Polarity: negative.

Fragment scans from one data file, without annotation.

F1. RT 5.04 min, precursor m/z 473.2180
# mass | norm. int. [%]
473.218 | 100

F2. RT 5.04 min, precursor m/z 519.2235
# mass | norm. int. [%]
519.224 | 100

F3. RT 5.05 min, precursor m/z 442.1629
# mass | norm. int. [%]
367.131 | 20
382.146 | 43
397.170 | 79
442.160 | 100

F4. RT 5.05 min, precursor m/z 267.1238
# mass | norm. int. [%]
266.117 | 1
267.124 | 100

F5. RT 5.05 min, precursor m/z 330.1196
# mass | norm. int. [%]
330.120 | 100

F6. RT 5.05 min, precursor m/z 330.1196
# mass | norm. int. [%]
61.988 | 40
202.079 | 50
249.113 | 45
267.124 | 98
300.034 | 100

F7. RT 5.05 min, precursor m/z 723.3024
# mass | norm. int. [%]
723.302 | 100

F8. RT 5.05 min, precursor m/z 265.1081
# mass | norm. int. [%]
265.108 | 100

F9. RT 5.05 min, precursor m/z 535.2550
# mass | norm. int. [%]
535.255 | 100

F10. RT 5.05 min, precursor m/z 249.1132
# mass | norm. int. [%]
205.123 | 13
249.113 | 100

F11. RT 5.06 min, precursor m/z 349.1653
# mass | norm. int. [%]
349.165 | 100

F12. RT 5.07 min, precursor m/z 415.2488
# mass | norm. int. [%]
415.249 | 100

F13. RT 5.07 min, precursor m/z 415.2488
# mass | norm. int. [%]
151.076 | 8
397.238 | 6
415.249 | 100

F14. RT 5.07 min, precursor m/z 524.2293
# mass | norm. int. [%]
524.229 | 100

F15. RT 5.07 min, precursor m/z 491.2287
# mass | norm. int. [%]
491.229 | 100

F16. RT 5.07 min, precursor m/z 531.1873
# mass | norm. int. [%]
531.187 | 100

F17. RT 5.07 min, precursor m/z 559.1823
# mass | norm. int. [%]
559.182 | 100

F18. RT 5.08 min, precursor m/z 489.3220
# mass | norm. int. [%]
377.233 | 49
489.322 | 100

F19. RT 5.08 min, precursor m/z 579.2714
# mass | norm. int. [%]
579.271 | 100

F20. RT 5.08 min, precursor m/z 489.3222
# mass | norm. int. [%]
377.233 | 51
489.322 | 100

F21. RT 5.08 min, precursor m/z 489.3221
# mass | norm. int. [%]
489.322 | 100

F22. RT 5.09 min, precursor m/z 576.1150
# mass | norm. int. [%]
576.115 | 100

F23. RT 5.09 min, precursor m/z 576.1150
# mass | norm. int. [%]
61.988 | 20
513.119 | 100
514.122 | 6
576.115 | 15

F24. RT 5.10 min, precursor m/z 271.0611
# mass | norm. int. [%]
271.061 | 100

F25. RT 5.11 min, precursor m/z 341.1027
# mass | norm. int. [%]
341.103 | 100

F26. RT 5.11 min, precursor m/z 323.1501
# mass | norm. int. [%]
323.150 | 100

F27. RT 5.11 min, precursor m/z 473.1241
# mass | norm. int. [%]
473.124 | 100

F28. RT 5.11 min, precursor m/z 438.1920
# mass | norm. int. [%]
438.192 | 100

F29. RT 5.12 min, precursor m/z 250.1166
# mass | norm. int. [%]
249.113 | 100
250.117 | 16

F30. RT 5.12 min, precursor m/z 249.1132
# mass | norm. int. [%]
249.113 | 100

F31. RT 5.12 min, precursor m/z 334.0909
# mass | norm. int. [%]
205.123 | 38
249.113 | 100
334.091 | 52

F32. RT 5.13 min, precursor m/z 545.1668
# mass | norm. int. [%]
545.166 | 100

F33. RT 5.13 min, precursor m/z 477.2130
# mass | norm. int. [%]
477.213 | 100

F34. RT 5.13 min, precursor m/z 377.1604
# mass | norm. int. [%]
377.160 | 100

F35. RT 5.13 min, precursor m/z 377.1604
# mass | norm. int. [%]
377.161 | 100

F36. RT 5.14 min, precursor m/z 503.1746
# mass | norm. int. [%]
501.177 | 70
503.175 | 100

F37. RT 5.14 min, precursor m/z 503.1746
# mass | norm. int. [%]
61.988 | 100
202.079 | 10
457.183 | 4

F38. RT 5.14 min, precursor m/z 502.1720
# mass | norm. int. [%]
61.988 | 100
202.079 | 9
456.174 | 6
502.177 | 5

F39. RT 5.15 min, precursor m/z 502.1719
# mass | norm. int. [%]
61.988 | 100
202.079 | 7
456.175 | 7
502.178 | 5

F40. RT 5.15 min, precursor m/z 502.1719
# mass | norm. int. [%]
485.182 | 81
486.185 | 22
487.187 | 4
502.172 | 100

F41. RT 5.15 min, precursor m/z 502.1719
# mass | norm. int. [%]
61.988 | 100
202.079 | 4
456.175 | 6
502.177 | 7

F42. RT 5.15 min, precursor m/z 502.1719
# mass | norm. int. [%]
61.988 | 100
202.079 | 5
456.175 | 9
502.178 | 6

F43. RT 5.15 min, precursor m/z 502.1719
# mass | norm. int. [%]
61.988 | 100

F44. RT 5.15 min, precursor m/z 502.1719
# mass | norm. int. [%]
61.988 | 100
502.177 | 5

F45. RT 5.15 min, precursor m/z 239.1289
# mass | norm. int. [%]
239.129 | 100

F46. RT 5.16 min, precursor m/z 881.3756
# mass | norm. int. [%]
355.191 | 8
397.202 | 100
398.206 | 7
441.192 | 26

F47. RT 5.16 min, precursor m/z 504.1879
# mass | norm. int. [%]
61.988 | 100
202.079 | 11
397.202 | 21

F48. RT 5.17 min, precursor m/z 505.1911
# mass | norm. int. [%]
397.202 | 77
398.205 | 21
441.192 | 100
442.195 | 29
443.197 | 4
505.191 | 7

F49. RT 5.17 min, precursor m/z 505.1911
# mass | norm. int. [%]
61.988 | 100
202.079 | 11
398.205 | 45
442.195 | 10

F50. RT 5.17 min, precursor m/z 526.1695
# mass | norm. int. [%]
61.988 | 4
202.079 | 6
341.176 | 5
353.212 | 4
355.191 | 13
397.202 | 62
398.205 | 4
426.154 | 8
440.169 | 4
482.180 | 12
526.170 | 100

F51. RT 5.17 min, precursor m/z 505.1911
# mass | norm. int. [%]
61.988 | 100
398.205 | 45

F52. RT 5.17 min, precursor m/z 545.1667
# mass | norm. int. [%]
545.167 | 100

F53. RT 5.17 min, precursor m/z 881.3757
# mass | norm. int. [%]
881.376 | 100

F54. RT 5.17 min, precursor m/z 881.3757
# mass | norm. int. [%]
355.191 | 9
397.202 | 100
398.205 | 6
441.192 | 25

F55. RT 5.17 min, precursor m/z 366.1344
# mass | norm. int. [%]
366.134 | 100

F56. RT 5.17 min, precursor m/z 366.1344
# mass | norm. int. [%]
351.111 | 26
366.134 | 100

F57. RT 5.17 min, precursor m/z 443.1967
# mass | norm. int. [%]
441.192 | 100
443.197 | 5

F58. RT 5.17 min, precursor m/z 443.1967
# mass | norm. int. [%]
202.079 | 10
357.198 | 7
397.203 | 20
398.205 | 11
399.209 | 100
443.199 | 13

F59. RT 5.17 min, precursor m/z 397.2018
# mass | norm. int. [%]
397.202 | 100

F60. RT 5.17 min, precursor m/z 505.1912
# mass | norm. int. [%]
61.988 | 100
202.079 | 12
398.205 | 44
442.195 | 12

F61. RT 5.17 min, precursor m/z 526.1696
# mass | norm. int. [%]
526.170 | 100

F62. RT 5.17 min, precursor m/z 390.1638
# mass | norm. int. [%]
389.160 | 100
390.164 | 21

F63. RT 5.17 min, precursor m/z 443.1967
# mass | norm. int. [%]
202.079 | 10
357.197 | 7
397.202 | 22
398.205 | 12
399.208 | 100
443.199 | 15

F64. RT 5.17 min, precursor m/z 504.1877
# mass | norm. int. [%]
61.988 | 100
202.079 | 15
397.202 | 22

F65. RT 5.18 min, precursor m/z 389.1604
# mass | norm. int. [%]
389.160 | 100

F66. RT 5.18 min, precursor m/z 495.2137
# mass | norm. int. [%]
495.214 | 100

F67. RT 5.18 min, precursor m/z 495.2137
# mass | norm. int. [%]
175.028 | 16
176.035 | 35
177.039 | 16
191.073 | 11
202.079 | 16
206.083 | 100
375.172 | 10
418.154 | 11
425.149 | 9
426.151 | 42

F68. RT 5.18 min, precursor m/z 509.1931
# mass | norm. int. [%]
509.193 | 100

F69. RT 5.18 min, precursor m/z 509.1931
# mass | norm. int. [%]
150.033 | 8
188.035 | 9
188.070 | 8
189.043 | 30
190.050 | 9
202.079 | 41
203.082 | 7
206.082 | 100
310.061 | 7
346.095 | 10
364.107 | 20
379.130 | 41
389.186 | 8
440.122 | 27
509.192 | 63

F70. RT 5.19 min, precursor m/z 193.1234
# mass | norm. int. [%]
193.123 | 100

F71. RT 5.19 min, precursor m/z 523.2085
# mass | norm. int. [%]
523.208 | 100

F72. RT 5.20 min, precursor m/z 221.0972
# mass | norm. int. [%]
221.097 | 100

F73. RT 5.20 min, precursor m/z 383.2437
# mass | norm. int. [%]
383.244 | 100

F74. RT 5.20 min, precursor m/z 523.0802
# mass | norm. int. [%]
523.080 | 100
